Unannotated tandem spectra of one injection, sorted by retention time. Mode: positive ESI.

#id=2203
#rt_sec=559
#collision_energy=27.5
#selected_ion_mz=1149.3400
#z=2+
mz,intensity
2154.4883,40.1
1056.7865,33.8
597.4830,40.5
456.4432,26.5
277.6311,25.1
260.9411,24.7
184.0736,100.0

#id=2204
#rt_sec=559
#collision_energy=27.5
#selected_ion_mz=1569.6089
mz,intensity
185.0773,6.6
184.0739,100.0

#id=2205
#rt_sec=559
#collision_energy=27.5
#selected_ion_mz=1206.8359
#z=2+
mz,intensity
1537.5569,8.9
807.5802,16.0
806.5681,53.6
781.5544,33.6
780.5547,100.0
748.5012,15.1
747.4985,34.8
722.4863,25.0
721.4805,73.7
624.5091,13.5
623.5029,53.4
601.5267,10.9
598.4934,23.1
597.4882,97.0
576.5077,8.2
575.5056,20.9
524.3081,6.3
465.2364,9.8
450.6377,5.8
409.0462,5.7
315.1496,5.3
184.0743,7.4

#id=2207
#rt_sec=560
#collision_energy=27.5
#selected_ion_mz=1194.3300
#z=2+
mz,intensity
781.5583,57.4
780.5558,100.0
722.4829,46.0
721.4783,66.3
646.6224,9.3
598.4872,51.9
597.4882,98.0
575.5062,33.7
321.7826,8.7
291.1468,7.0
258.7557,7.3
212.4793,5.7
183.1290,7.6

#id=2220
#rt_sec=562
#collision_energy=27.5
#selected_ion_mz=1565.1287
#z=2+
mz,intensity
1565.1373,6.6
807.5724,64.0
806.5688,93.6
781.5561,64.1
780.5539,100.0
748.4979,39.6
747.4961,66.2
722.4837,40.7
721.4807,67.0
624.5056,52.7
623.5025,92.0
602.5247,9.4
601.5207,19.5
598.4906,52.7
597.4867,85.8
576.5079,7.1
575.5060,20.6
465.2408,6.8

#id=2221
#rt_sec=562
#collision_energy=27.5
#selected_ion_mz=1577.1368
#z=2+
mz,intensity
2525.6379,7.2
808.5834,10.9
807.5708,40.6
806.5690,100.0
781.5536,23.8
780.5551,46.0
749.5050,4.9
748.4962,28.5
747.4965,76.3
722.4871,18.1
721.4817,33.3
624.5074,42.4
623.5034,88.6
602.5262,8.6
601.5190,20.1
598.4954,13.3
597.4860,46.8
594.2051,4.7
576.5141,5.9
575.5048,9.2
445.3129,4.2

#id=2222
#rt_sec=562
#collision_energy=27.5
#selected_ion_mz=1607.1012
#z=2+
mz,intensity
2019.1973,11.6
1188.4044,9.9
1101.1178,10.4
919.3515,10.5
807.5746,16.8
806.5724,30.1
781.5598,74.2
780.5555,100.0
764.4806,9.2
747.4997,23.0
722.4838,35.2
721.4814,77.4
623.5071,34.0
598.4867,41.2
597.4877,89.9
575.5095,15.9
493.9228,9.1
276.1854,7.6
273.7981,7.1

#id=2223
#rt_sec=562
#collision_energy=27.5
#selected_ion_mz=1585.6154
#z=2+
mz,intensity
2891.0256,10.6
1505.4137,8.1
807.5604,9.3
806.5679,37.8
781.5616,24.6
780.5552,100.0
747.4983,20.3
722.4854,15.2
721.4771,54.4
623.5003,30.6
598.4928,17.0
597.4867,68.6
575.5117,15.0
508.2389,9.4
489.5622,7.8
406.3906,6.0
223.8045,5.7

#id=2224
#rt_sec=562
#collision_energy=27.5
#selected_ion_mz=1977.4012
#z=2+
mz,intensity
2664.9636,14.9
1907.7506,13.5
1829.9060,11.9
1745.8926,11.5
1223.1058,10.8
1211.3816,11.1
807.5759,22.9
806.5648,63.4
781.5546,27.6
780.5546,100.0
748.5019,14.5
747.4972,37.5
722.4870,23.1
721.4809,69.0
663.7521,9.6
624.5046,13.8
623.5011,50.1
601.5250,10.6
598.4882,17.4
597.4891,64.9
575.5065,14.1
428.8122,8.9

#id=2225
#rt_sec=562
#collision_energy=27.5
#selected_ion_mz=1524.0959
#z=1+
mz,intensity
184.0739,100.0

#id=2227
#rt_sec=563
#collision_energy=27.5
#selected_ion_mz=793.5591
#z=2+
mz,intensity
768.7506,8.8
610.4924,21.2
582.6778,9.3
475.8365,9.0
222.0143,10.3
204.9275,6.6
188.1738,5.7
186.0778,5.6
185.0771,25.5
184.0736,100.0
146.9818,7.6
123.3475,5.5

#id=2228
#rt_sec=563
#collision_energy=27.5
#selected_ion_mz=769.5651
mz,intensity
715.3367,18.8
437.2470,19.0
405.4366,16.1
348.6817,17.2
266.8069,18.6
253.8188,17.4
185.1260,17.6
185.0104,17.1
184.0740,74.2
115.1225,14.7
91.9555,28.0
91.9491,100.0

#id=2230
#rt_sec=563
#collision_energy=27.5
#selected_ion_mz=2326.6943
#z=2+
mz,intensity
1521.0438,23.4
1399.2979,22.7
1005.6929,19.1
982.6625,19.8
949.8948,18.4
862.1688,19.2
807.5834,26.1
806.5790,55.7
806.2638,18.4
781.5657,46.7
780.5592,100.0
778.6073,18.7
747.4988,30.1
722.4859,41.6
721.4880,77.9
623.5031,37.1
598.4908,31.8
597.4880,56.9
367.7332,16.1

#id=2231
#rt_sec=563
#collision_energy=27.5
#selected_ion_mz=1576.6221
mz,intensity
1176.7891,15.0
1132.5444,14.4
806.5781,32.6
780.5629,25.8
771.4872,15.7
748.4991,14.9
747.4981,35.2
726.4601,14.1
721.4832,31.2
630.3685,14.0
624.5081,30.9
623.5037,89.6
621.4891,15.8
601.5222,18.1
598.4886,21.3
597.4912,60.6
502.5628,11.3
488.2451,11.8
468.1918,11.3
198.0902,13.1
184.0739,61.3
146.9822,100.0

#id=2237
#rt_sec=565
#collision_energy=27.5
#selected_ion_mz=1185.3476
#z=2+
mz,intensity
807.5731,19.0
806.5687,66.4
781.5558,14.3
780.5536,35.1
748.4984,19.1
747.4945,54.9
722.4873,10.6
721.4810,32.2
624.5065,27.6
623.5026,100.0
602.5267,4.4
601.5211,21.8
598.4901,16.6
597.4873,53.1
576.5167,4.9
575.5051,10.2
465.2412,6.8
198.0894,5.1

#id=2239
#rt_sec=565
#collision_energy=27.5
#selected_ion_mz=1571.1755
mz,intensity
780.5544,6.0
722.4855,4.9
721.4766,4.2
597.4904,6.8
186.0784,4.4
185.0775,18.4
184.0739,100.0
146.9820,7.1

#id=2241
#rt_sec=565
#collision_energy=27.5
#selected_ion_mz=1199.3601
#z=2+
mz,intensity
2006.4532,10.1
1986.1160,10.5
807.5676,42.6
806.5681,57.1
748.4979,44.5
747.4918,56.6
625.5115,12.1
624.5057,64.6
623.5037,100.0
602.5147,8.0
601.5212,19.5
553.2234,8.3
515.0552,8.7
454.0628,7.5
238.7591,7.1
214.2881,6.0
203.5601,5.3
184.0736,6.4
179.5531,5.4

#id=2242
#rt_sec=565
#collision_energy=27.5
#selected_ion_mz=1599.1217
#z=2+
mz,intensity
3004.0781,21.1
2644.5647,23.7
2074.5378,17.0
1733.0276,15.5
1026.8064,17.8
807.5785,43.4
806.5706,100.0
781.5595,46.7
780.5494,82.1
754.9621,15.7
748.5117,19.9
747.4994,38.0
722.4897,33.3
721.4846,59.0
699.8566,15.7
624.5081,42.9
623.5027,61.7
598.4964,28.3
597.4858,67.4
575.5110,17.9
370.8652,12.7
354.0535,12.8

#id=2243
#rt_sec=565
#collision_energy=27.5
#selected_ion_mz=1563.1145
mz,intensity
1518.4120,24.6
1283.3909,24.8
781.5609,28.4
780.5538,50.0
721.4791,28.2
623.5043,47.9
622.4927,43.4
621.4904,73.3
597.4850,82.3
575.5055,38.7
416.9285,14.6
190.3321,13.4
174.8733,11.6
146.9822,100.0
130.5586,11.0
128.1711,10.6
107.6999,8.2

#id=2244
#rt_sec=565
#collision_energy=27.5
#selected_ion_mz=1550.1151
mz,intensity
721.4828,15.3
690.6547,8.7
598.4897,9.7
597.4875,13.4
575.5115,13.2
536.0383,8.2
532.9755,8.2
521.9717,8.0
208.6227,5.5
184.0741,100.0
154.3340,4.8
146.9820,15.7
108.0010,4.0

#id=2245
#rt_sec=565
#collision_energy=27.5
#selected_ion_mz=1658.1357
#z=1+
mz,intensity
1109.5215,18.8
1001.5353,19.3
806.5696,69.2
780.5598,28.1
747.4948,50.1
623.5025,100.0
601.5291,20.7
597.4883,34.9
575.5042,18.1
470.0934,17.2
146.9822,82.0
139.2370,9.8

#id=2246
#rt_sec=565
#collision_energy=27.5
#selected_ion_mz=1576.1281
mz,intensity
1574.1824,29.8
1447.6158,35.2
883.6471,26.4
747.4924,30.7
721.4830,32.4
624.5035,36.7
623.5001,100.0
597.4887,65.1
204.6992,16.0
186.4644,19.7
184.0737,90.6
146.9817,86.2
129.4470,15.0
124.1616,17.4

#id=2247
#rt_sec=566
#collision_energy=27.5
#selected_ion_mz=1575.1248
mz,intensity
806.5718,48.6
721.4795,33.3
708.0959,27.9
623.5060,55.7
597.4886,36.1
496.9149,21.5
419.1538,23.5
320.6501,24.4
265.9512,18.7
230.8309,17.6
222.2222,20.5
218.4400,17.7
184.0736,100.0
147.0040,13.9
146.9820,62.1
109.1852,12.4
108.6545,15.3

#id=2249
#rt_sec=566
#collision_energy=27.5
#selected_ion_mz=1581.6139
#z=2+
mz,intensity
1676.5010,42.6
1543.6874,43.9
966.9539,35.9
806.5696,89.9
780.5566,53.6
747.4951,68.5
721.4843,66.0
624.5114,34.3
623.5034,94.5
597.4924,100.0
293.1706,24.2

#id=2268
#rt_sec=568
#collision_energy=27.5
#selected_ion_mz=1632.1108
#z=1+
mz,intensity
1499.0367,27.3
1163.8895,25.2
1089.3243,25.5
907.4703,22.3
806.5739,48.2
780.5537,35.2
747.4949,56.7
721.4827,48.2
623.5012,100.0
597.4869,87.5
575.5061,20.3
572.8026,19.7
407.8802,17.8
395.2934,19.4
242.9415,17.2
146.9815,61.0
125.7189,11.8
124.2491,11.1
117.2501,10.9

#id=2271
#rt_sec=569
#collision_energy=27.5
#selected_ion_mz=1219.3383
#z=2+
mz,intensity
1787.6733,30.2
806.5706,85.1
781.5579,33.5
780.5558,74.4
755.6819,25.6
747.4972,78.8
721.4819,42.2
654.6310,26.8
623.5076,100.0
597.4830,46.0
362.0699,21.3
210.2194,20.1
186.0251,17.2

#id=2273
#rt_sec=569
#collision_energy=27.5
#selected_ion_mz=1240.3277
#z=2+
mz,intensity
1866.4745,30.9
1348.9169,32.8
1035.9777,31.5
806.5798,65.1
780.5551,100.0
747.5000,57.3
721.4818,53.4
623.4994,35.7
598.4874,29.1
597.4884,71.5
488.3141,26.4
255.9497,24.9

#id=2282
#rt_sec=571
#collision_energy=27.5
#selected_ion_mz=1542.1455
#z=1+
mz,intensity
184.0739,100.0

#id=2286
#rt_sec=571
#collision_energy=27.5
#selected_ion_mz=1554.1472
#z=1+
mz,intensity
1105.0382,16.8
951.4852,16.3
870.9351,14.9
481.8185,13.3
393.9907,14.9
374.3698,11.7
255.9253,10.5
184.0740,100.0
182.9763,10.0
167.7292,9.6
163.3630,8.8
147.2386,8.0
146.9815,18.2
129.2573,7.3
114.0167,8.7

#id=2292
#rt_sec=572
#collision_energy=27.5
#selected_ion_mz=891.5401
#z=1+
mz,intensity
811.9380,20.1
778.0905,27.4
623.4998,28.0
146.9823,51.5
133.8318,18.4
91.9513,100.0
86.0970,16.8

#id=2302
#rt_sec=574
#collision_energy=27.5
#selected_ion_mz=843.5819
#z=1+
mz,intensity
775.5986,26.1
716.5233,38.7
592.5313,67.9
570.5496,28.7
184.0740,39.9
146.9823,100.0
91.9499,10.3
86.0967,31.6

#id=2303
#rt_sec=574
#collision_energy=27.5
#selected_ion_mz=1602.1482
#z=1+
mz,intensity
1073.4019,27.3
780.5530,33.3
776.6077,37.6
721.4865,32.2
716.5251,42.8
677.6182,28.5
592.5358,79.1
570.5552,42.4
198.7411,17.4
187.6367,20.4
184.0731,64.5
146.9914,17.0
146.9816,100.0
142.4393,20.6

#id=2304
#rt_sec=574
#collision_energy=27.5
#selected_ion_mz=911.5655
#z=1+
mz,intensity
775.5933,44.1
716.5202,41.4
626.7991,16.7
625.3721,16.3
592.5275,56.6
584.7411,16.5
570.5504,27.2
302.2522,15.1
215.8440,15.8
146.9819,100.0
91.9537,27.7
86.0968,35.6

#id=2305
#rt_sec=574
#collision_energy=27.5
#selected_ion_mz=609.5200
mz,intensity
95.0862,100.0
93.0705,40.0
91.9524,96.7
85.1018,50.6
71.0859,72.8
69.0338,34.5
67.0546,35.5
57.0704,67.2

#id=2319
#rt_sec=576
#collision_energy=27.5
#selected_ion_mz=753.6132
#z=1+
mz,intensity
184.0741,100.0

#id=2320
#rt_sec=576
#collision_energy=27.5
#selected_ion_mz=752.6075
mz,intensity
184.0740,100.0

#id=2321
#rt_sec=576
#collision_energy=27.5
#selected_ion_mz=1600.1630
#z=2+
mz,intensity
1536.3206,35.8
776.6122,35.1
775.6058,100.0
716.5264,57.6
678.8622,30.6
648.5037,29.2
647.5088,42.7
623.5069,35.7
593.5350,48.7
592.5355,73.8
411.1105,26.0
356.2083,27.5
231.4519,21.4

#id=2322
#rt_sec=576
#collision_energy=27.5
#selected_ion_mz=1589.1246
mz,intensity
812.4672,7.3
772.5057,8.8
771.4970,11.4
760.4898,7.4
721.4946,8.2
648.5107,18.0
647.5065,18.3
623.5101,7.2
598.4931,8.1
597.4877,11.0
529.4373,6.6
508.0890,7.7
508.0204,9.4
499.2441,5.4
393.3994,5.5
322.1693,5.9
204.2921,5.1
198.0896,8.2
185.0773,9.1
184.0739,100.0
179.6246,4.8
146.9818,23.8

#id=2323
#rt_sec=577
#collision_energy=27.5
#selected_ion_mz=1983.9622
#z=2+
mz,intensity
2801.4307,14.2
942.0363,10.5
777.6075,11.6
776.6005,51.0
775.5999,100.0
717.5297,23.9
716.5234,67.8
609.4258,11.1
593.5331,24.9
592.5338,46.3
592.1199,8.8
430.0716,8.7
337.9794,8.5

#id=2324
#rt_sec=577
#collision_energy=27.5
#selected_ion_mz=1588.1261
mz,intensity
775.6037,5.0
771.4944,7.1
721.4857,5.5
648.5110,4.1
647.5053,14.2
597.4863,8.0
593.5350,6.0
592.5312,5.4
185.0771,4.7
184.0739,100.0
146.9824,16.3

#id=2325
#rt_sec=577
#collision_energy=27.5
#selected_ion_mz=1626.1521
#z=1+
mz,intensity
1179.0704,28.2
1174.3121,25.2
895.7744,25.6
508.0138,31.8
497.8310,18.8
277.2332,15.9
234.1670,16.3
189.5270,13.6
184.0742,100.0
181.9885,12.2
180.9490,14.3
146.9821,24.6

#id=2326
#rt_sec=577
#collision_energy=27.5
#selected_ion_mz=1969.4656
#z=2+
mz,intensity
3456.9163,39.0
2615.0640,32.8
2294.7832,35.2
1613.9955,34.5
830.5687,36.8
791.0314,31.9
776.5988,33.8
775.5986,100.0
733.0433,27.4
716.5205,53.7
592.5326,61.8
524.1785,25.6

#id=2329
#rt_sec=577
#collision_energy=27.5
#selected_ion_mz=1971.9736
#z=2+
mz,intensity
3741.1831,41.1
2783.2415,36.0
1996.1738,33.7
776.6083,42.2
775.6030,100.0
716.5264,61.4
681.1194,32.4
657.9033,28.8
647.5016,35.7
592.5319,85.4
459.3906,27.7
451.3524,27.1
409.8897,29.3
332.7931,22.8
298.4254,24.8

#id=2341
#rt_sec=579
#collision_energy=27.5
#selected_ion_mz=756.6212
mz,intensity
186.0784,29.1
185.0775,35.4
184.0740,100.0
86.0967,4.4

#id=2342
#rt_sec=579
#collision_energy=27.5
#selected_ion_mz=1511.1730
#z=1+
mz,intensity
184.0739,100.0

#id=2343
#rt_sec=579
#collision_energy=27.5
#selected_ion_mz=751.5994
mz,intensity
184.0739,100.0
86.0967,4.4

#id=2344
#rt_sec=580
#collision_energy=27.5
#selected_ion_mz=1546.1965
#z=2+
mz,intensity
1430.1729,44.5
776.6034,53.4
775.5998,73.4
753.6235,49.5
717.5319,42.7
716.5265,59.4
613.6890,39.9
593.5348,59.9
592.5349,52.6
570.5590,47.5
542.2485,33.3
511.3936,100.0
369.4260,32.8
284.1826,26.7
248.8932,27.8
240.4073,28.6
222.8585,30.4

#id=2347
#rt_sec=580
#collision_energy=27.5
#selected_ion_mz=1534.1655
mz,intensity
1304.6394,7.7
1165.9249,7.3
780.5469,9.4
776.5928,11.7
721.4769,10.6
598.4940,10.7
597.4822,15.4
593.5367,20.5
592.5291,18.1
570.5476,12.2
511.3913,14.6
331.0217,7.0
244.7540,6.6
198.0901,25.3
184.0741,100.0
177.5653,6.8
146.9819,50.1
123.2075,6.5

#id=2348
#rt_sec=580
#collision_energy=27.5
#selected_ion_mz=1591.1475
mz,intensity
1288.0870,6.8
846.9339,6.0
806.5756,6.3
748.4996,5.6
747.5030,7.6
647.4977,4.9
624.5073,10.5
623.5049,14.5
556.6336,4.5
198.0893,6.1
185.0767,8.7
184.0739,100.0
146.9818,13.9

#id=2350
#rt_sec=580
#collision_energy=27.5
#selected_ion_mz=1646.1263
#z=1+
mz,intensity
1320.4781,5.8
794.9609,5.4
530.7671,4.6
446.2127,4.2
185.0772,8.1
184.0739,100.0

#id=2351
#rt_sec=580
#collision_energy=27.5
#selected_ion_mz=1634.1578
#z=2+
mz,intensity
2042.6505,40.6
830.5746,37.1
775.5970,100.0
749.6973,37.7
716.5167,54.2
647.5070,58.6
592.5313,83.5
497.3956,34.6
416.0648,32.3
371.1777,28.4
371.1303,29.5
344.2791,28.7
243.7665,23.7

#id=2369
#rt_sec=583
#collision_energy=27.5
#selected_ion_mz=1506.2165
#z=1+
mz,intensity
753.6147,4.8
184.0740,100.0

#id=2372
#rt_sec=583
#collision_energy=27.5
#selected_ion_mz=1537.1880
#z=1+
mz,intensity
184.0739,100.0

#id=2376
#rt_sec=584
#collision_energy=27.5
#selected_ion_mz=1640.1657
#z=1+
mz,intensity
753.6141,4.4
184.0739,100.0

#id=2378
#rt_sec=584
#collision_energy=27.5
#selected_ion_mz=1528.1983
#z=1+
mz,intensity
776.6034,4.4
775.5989,66.2
716.5248,67.1
593.5313,6.1
592.5312,100.0
591.5215,5.3
570.5490,34.9
198.0904,6.1
184.0737,18.6
146.9823,85.9

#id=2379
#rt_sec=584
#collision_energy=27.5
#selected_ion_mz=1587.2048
mz,intensity
592.5339,4.5
184.0739,100.0
146.9818,5.2

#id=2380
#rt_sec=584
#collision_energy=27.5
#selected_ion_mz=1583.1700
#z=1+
mz,intensity
980.2379,4.9
830.5750,28.0
775.6011,33.2
771.4987,45.1
716.5278,35.9
647.6006,6.9
647.5015,100.0
625.5257,7.7
592.5319,76.3
570.5512,19.5
365.9030,4.1
322.1940,4.4
311.5249,4.2
198.0890,6.6
184.0735,15.1
146.9823,54.1

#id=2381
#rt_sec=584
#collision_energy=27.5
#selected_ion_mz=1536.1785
mz,intensity
184.0740,100.0

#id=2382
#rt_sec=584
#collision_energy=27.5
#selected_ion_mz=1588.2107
mz,intensity
185.0767,5.4
184.0739,100.0
146.9818,5.1

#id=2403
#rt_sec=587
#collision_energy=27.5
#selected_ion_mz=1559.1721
mz,intensity
998.2732,6.3
956.5229,6.2
851.5820,6.0
806.5696,34.7
775.5986,49.6
747.4999,44.8
716.5268,46.1
623.5031,100.0
601.5221,13.9
592.5321,66.6
570.5496,23.1
443.1803,4.7
378.7444,4.2
339.0237,5.4
291.1747,4.9
209.4642,5.5
198.0883,4.8
184.0736,25.0
146.9823,82.3

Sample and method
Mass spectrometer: Thermo Q Exactive Orbitrap
Run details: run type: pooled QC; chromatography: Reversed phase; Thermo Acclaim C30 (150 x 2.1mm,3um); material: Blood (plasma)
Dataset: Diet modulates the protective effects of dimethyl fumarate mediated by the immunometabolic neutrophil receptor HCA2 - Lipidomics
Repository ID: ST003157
